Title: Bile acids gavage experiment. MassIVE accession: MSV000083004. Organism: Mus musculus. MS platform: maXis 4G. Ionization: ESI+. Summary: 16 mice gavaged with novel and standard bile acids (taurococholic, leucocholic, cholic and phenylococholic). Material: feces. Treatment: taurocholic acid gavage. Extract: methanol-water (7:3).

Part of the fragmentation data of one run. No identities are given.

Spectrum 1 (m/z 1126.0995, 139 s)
peaks = [(188.0724,553),(189.0746,77),(205.0979,1000),(206.1002,261),(922.0115,112)]

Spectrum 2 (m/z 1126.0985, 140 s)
peaks = [(188.0720,695),(189.0804,83),(205.0971,1000),(206.0983,157),(922.0121,122),(923.0025,42)]

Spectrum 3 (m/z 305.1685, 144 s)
peaks = [(80.0452,70),(82.0688,74),(84.0480,87),(84.0933,75),(94.0694,62),(98.0629,53),(100.0800,1000),(101.0821,196),(110.0741,197),(110.1019,55),(112.1150,78),(125.0942,66),(130.0722,61),(133.0762,104),(153.0745,79),(158.0931,65),(168.0878,72),(181.0319,65),(193.0622,63),(196.1577,59),(199.1077,59),(215.1354,62),(217.1308,70),(235.1149,61),(239.1279,59),(241.8978,56),(254.1313,76),(269.9807,62)]

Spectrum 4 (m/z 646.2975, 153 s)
peaks = [(86.1020,71),(133.0650,166),(185.1270,82),(196.0956,85),(201.0808,46),(204.1000,223),(240.0926,52),(241.0885,49),(253.1299,49),(254.1512,146),(272.1611,212),(286.1688,56),(299.1196,48),(317.1268,92),(317.1791,138),(335.1387,54),(343.1598,61),(343.1966,433),(344.1775,72),(344.2080,90),(353.2068,47),(389.2263,743),(390.2347,99),(457.2354,64),(475.2521,569),(476.2479,273),(501.2200,1000),(502.2242,384)]

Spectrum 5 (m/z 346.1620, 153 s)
peaks = [(84.0861,66),(86.0392,87),(86.1016,60),(101.0634,57),(116.0769,56),(129.1046,75),(130.0880,116),(171.0801,67),(173.1355,51),(180.0801,48),(184.0776,93),(185.0824,82),(193.0707,49),(211.1074,99),(221.0832,48),(227.1230,63),(231.1236,56),(242.1544,46),(246.0871,66),(246.1153,258),(262.1142,47),(284.1233,79),(285.0978,107),(285.1356,847),(286.1094,78),(286.1367,236),(328.1035,47),(346.1608,1000)]

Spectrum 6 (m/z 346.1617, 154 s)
peaks = [(101.0643,142),(108.0564,99),(110.0780,84),(132.0469,95),(136.0781,83),(138.0982,76),(144.0836,71),(150.0589,130),(152.0680,76),(156.0859,67),(157.0963,68),(158.0960,113),(168.0794,91),(175.0420,76),(180.0866,120),(182.0802,78),(184.0755,335),(185.0815,421),(186.0922,410),(187.0880,102),(234.1258,72),(246.1134,97),(256.1287,78),(257.1015,89),(284.1262,523),(285.1325,1000),(286.1376,215),(346.1649,126)]

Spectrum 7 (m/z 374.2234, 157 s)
peaks = [(86.0993,280),(101.0740,153),(128.0411,78),(129.1063,111),(130.0912,108),(136.0803,106),(138.0949,98),(147.0774,187),(148.0549,142),(154.0565,106),(156.0813,105),(158.1147,83),(167.0909,100),(169.0999,79),(175.1196,104),(197.0951,143),(199.1100,79),(199.1814,1000),(200.1302,83),(205.1104,80),(211.0730,117),(218.1565,80),(227.1764,260),(230.1444,165),(244.1501,84),(261.1431,195),(266.1234,83),(355.1571,81)]

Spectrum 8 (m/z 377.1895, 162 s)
peaks = [(86.1020,135),(99.0473,143),(117.0555,183),(120.0845,105),(129.1054,227),(130.0538,179),(130.0895,298),(136.0773,108),(150.0575,83),(156.0734,85),(170.0865,155),(173.1099,102),(188.0932,98),(200.0901,101),(201.1268,139),(202.1086,175),(213.0854,84),(213.1276,98),(215.1431,166),(218.1023,1000),(219.0972,97),(220.0543,96),(221.1057,121),(225.1265,121),(246.0714,101),(295.1024,85),(359.1771,92),(375.2016,89)]

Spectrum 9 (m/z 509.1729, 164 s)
peaks = [(98.0632,93),(127.0445,99),(129.1040,125),(130.0678,121),(136.0762,108),(138.0548,177),(144.0832,260),(158.0650,129),(167.0669,132),(168.0816,220),(170.0612,1000),(184.0777,171),(186.0952,154),(187.1001,119),(191.0791,138),(196.0760,151),(197.0816,101),(200.0677,96),(210.0575,118),(210.0920,336),(214.0852,793),(215.0883,129),(226.0854,104),(238.0835,139),(255.1019,93),(256.0971,296),(283.1051,148),(287.1001,116)]

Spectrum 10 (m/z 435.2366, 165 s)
peaks = [(102.0584,266),(110.0776,155),(116.0803,166),(120.0832,165),(130.0925,164),(141.1052,168),(170.0403,228),(173.1103,172),(173.1315,309),(175.1187,248),(183.1459,176),(185.0953,175),(186.1707,172),(187.1447,292),(201.0891,162),(201.1215,284),(203.1030,1000),(211.1454,317),(225.0838,191),(231.0942,477),(232.1028,199),(244.1578,216),(258.1548,183),(260.1446,171),(266.1527,171),(325.1856,192),(349.2195,212),(373.2077,283)]

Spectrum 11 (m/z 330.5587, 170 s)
peaks = [(123.0568,85),(129.1049,44),(162.0560,1000),(163.0602,78),(175.1198,52),(190.0506,60),(191.0569,46),(202.0206,53),(238.0401,144),(246.0045,133),(254.0346,104),(256.0468,127),(264.0114,100),(267.1141,55),(282.0260,476),(300.0362,96)]

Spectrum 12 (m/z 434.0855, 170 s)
peaks = [(162.0568,726),(163.0607,62),(190.0509,347),(208.0609,652),(209.0644,95),(230.0431,1000),(282.0255,107)]

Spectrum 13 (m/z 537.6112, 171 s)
peaks = [(162.0571,417),(163.0608,73),(173.1279,41),(190.0503,494),(191.0551,52),(201.1243,159),(208.0612,1000),(209.0611,106),(213.1216,41),(282.0273,118),(300.0358,54),(329.1123,48),(330.1563,45),(330.2076,51),(332.1245,54),(453.0568,605),(453.2653,43),(454.0639,145),(455.0609,54),(471.0742,206),(472.0702,57)]

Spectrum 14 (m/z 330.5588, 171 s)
peaks = [(120.0516,50),(123.0577,57),(129.1057,42),(144.0438,45),(162.0574,1000),(163.0568,85),(173.1284,49),(190.0519,65),(200.0021,53),(238.0389,120),(246.0087,141),(256.0483,138),(264.0184,95),(267.1107,83),(282.0294,358),(283.0285,95),(300.0390,105)]

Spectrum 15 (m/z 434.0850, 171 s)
peaks = [(162.0571,542),(163.0584,72),(190.0505,312),(191.0553,46),(208.0606,545),(209.0644,79),(230.0424,1000),(282.0268,119)]

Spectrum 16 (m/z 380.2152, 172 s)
peaks = [(84.0849,56),(86.0408,112),(110.0769,51),(130.0921,114),(136.0811,115),(138.0541,77),(141.1098,52),(157.1348,73),(161.0520,54),(165.0579,60),(171.1521,367),(172.1565,50),(179.0743,59),(182.0746,89),(199.1478,105),(200.0901,56),(201.0943,81),(218.1009,88),(219.1044,114),(229.1290,86),(231.0947,79),(234.1235,1000),(235.1271,108),(239.1501,57),(260.0989,104),(275.0987,56),(278.1154,127),(279.1368,108)]

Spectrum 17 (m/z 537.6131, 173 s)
peaks = [(84.0868,86),(131.0856,79),(162.0584,525),(164.0613,72),(173.1247,105),(182.0793,75),(190.0532,336),(201.0636,93),(201.1216,165),(208.0614,1000),(209.0659,165),(219.1166,76),(225.0787,93),(264.0139,102),(282.0293,143),(312.1364,72),(314.1158,78),(316.1320,80),(330.1977,88),(331.1226,84),(332.1331,96),(362.1820,78),(440.2516,104),(453.0589,716),(471.0666,271),(474.1332,93),(518.2333,101),(535.2103,105)]

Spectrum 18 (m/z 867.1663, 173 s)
peaks = [(84.0883,52),(156.0820,55),(162.0523,138),(186.0941,55),(190.0520,200),(208.0622,376),(209.0322,68),(213.1184,101),(220.0759,53),(230.0334,65),(234.1244,67),(261.0625,58),(272.1200,66),(275.0882,52),(344.7812,65),(347.1147,55),(348.1417,62),(349.1903,56),(362.1136,55),(443.2228,68),(445.2100,52),(453.0603,1000),(454.0610,343),(471.0701,467),(472.0648,73),(567.2634,55),(663.3520,90),(687.1809,57)]

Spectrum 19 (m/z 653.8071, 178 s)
peaks = [(181.0503,214),(182.0534,117),(187.1102,165),(213.1224,662),(214.1246,136),(240.0859,189),(260.0908,136),(270.1394,299),(286.1680,132),(288.1536,180),(317.1288,182),(357.1920,161),(359.1580,251),(369.2116,130),(370.2067,138),(375.2110,648),(376.2134,148),(389.2269,742),(391.1742,137),(393.1884,124),(421.1961,125),(487.2060,854),(488.2031,217),(490.2514,633),(491.2518,134),(501.2182,1000),(504.2979,449),(505.3025,216)]

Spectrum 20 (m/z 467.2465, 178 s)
peaks = [(84.0863,46),(96.0858,85),(98.1023,64),(99.0992,45),(113.1113,104),(120.0859,41),(128.0738,83),(130.0884,100),(134.1003,43),(136.0790,85),(142.0877,195),(155.1187,399),(156.1250,52),(162.0594,81),(168.0810,97),(171.1166,51),(182.0869,48),(184.1004,120),(188.0685,59),(196.0721,99),(201.1233,1000),(202.1259,104),(237.1378,50),(292.1660,54),(300.2119,50),(344.2070,45),(449.2348,77),(467.2483,128)]

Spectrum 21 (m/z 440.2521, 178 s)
peaks = [(107.0532,115),(112.1172,89),(114.0908,101),(120.0863,110),(129.1051,102),(135.0462,89),(136.0784,103),(145.0324,113),(147.0469,312),(156.0763,186),(159.0904,132),(175.1195,88),(181.0542,89),(193.0927,89),(194.0771,91),(203.1110,119),(204.1031,194),(225.0896,102),(245.1076,107),(246.1121,340),(253.0850,348),(352.1553,1000),(353.1558,113),(369.1757,364),(370.1823,198),(423.2292,316),(424.2317,182),(440.2516,248)]

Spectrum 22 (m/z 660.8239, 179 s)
peaks = [(187.1109,203),(201.1273,79),(211.1457,65),(240.0877,123),(244.1272,106),(252.1378,61),(270.1422,195),(270.1798,67),(286.1813,83),(288.1549,149),(299.1222,132),(317.1308,169),(329.0757,72),(341.2180,72),(359.2248,195),(369.2022,112),(370.2200,62),(387.2226,167),(388.2289,88),(389.2232,732),(390.2358,220),(405.2270,131),(501.1696,68),(501.2216,1000),(502.2242,237),(503.2195,68),(504.3015,482),(505.3115,114)]

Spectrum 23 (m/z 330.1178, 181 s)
peaks = [(104.0532,139),(105.0613,327),(120.0846,79),(130.0662,42),(132.0470,1000),(133.0511,73),(137.0492,126),(146.0598,49),(216.1136,50),(244.1086,110),(330.1176,100)]

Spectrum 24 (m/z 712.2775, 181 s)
peaks = [(330.1205,336),(331.1193,68),(348.1279,1000),(349.1304,219)]

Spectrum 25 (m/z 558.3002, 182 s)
peaks = [(102.0574,68),(143.1217,84),(162.0558,62),(171.1168,170),(183.1464,61),(201.0572,164),(201.0910,60),(208.0578,84),(213.1205,63),(213.1611,109),(215.1390,331),(216.1000,64),(217.1339,76),(228.1311,76),(229.1212,75),(230.1133,68),(243.1327,268),(244.1342,78),(286.1432,101),(323.0920,91),(324.1923,90),(342.2032,73),(348.1262,86),(422.1562,429),(439.1854,1000),(440.1860,210),(441.1979,62),(531.3156,123)]

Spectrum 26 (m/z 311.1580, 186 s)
peaks = [(80.0578,70),(81.0391,107),(96.0468,218),(103.0568,59),(108.0465,94),(108.0830,57),(110.0739,98),(118.0696,107),(126.0604,45),(129.1107,65),(130.0694,53),(136.0428,1000),(137.0445,70),(146.0327,61),(146.0606,140),(154.0705,49),(162.0560,69),(163.0344,45),(168.1064,53),(170.0609,47),(176.0623,42),(197.1185,52),(213.0564,56),(221.0776,72),(239.1193,52),(255.0989,47),(285.1227,52)]

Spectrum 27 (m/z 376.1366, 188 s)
peaks = [(103.0574,61),(132.0847,68),(140.0747,51),(145.0766,51),(149.0608,56),(158.0877,51),(172.0859,414),(173.0885,77),(182.1236,49),(185.0927,51),(190.0988,53),(197.0409,51),(198.0659,127),(200.0836,101),(200.1274,115),(211.1167,47),(215.0868,61),(216.0748,379),(217.0789,54),(229.0890,53),(235.0760,79),(243.0871,1000),(244.0898,100),(253.0819,129),(258.1132,53),(270.1132,57),(295.1000,124),(297.1098,50)]

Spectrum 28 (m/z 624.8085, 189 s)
peaks = [(143.0851,113),(258.1071,47),(373.1347,44),(622.0288,1000),(623.0318,175)]

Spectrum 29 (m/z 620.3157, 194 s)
peaks = [(180.1022,120),(185.1272,119),(201.1282,89),(206.1184,165),(213.1253,99),(216.1207,138),(222.1125,238),(267.9390,96),(275.1736,100),(291.1665,118),(331.9533,116),(360.1525,110),(375.2085,99),(384.2283,98),(393.9720,98),(415.9701,205),(441.2299,89),(458.2509,101),(470.2664,123),(477.9896,285),(536.2718,374),(537.2744,138),(540.0054,1000),(548.2719,143),(558.0175,272),(566.2869,289),(602.2997,131),(620.3130,154)]

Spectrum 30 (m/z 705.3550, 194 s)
peaks = [(129.1064,135),(147.1170,164),(168.0674,86),(186.1243,93),(187.0907,107),(198.0926,165),(201.1299,104),(204.1374,203),(213.1284,117),(215.1367,135),(216.0988,131),(229.1550,97),(231.0623,89),(247.1152,91),(259.0918,90),(260.1632,107),(279.1299,151),(288.1028,174),(299.1234,87),(306.1496,89),(361.1551,170),(371.1321,261),(373.1375,94),(389.1495,132),(431.2342,111),(560.1791,91),(703.4116,111),(705.3579,1000)]
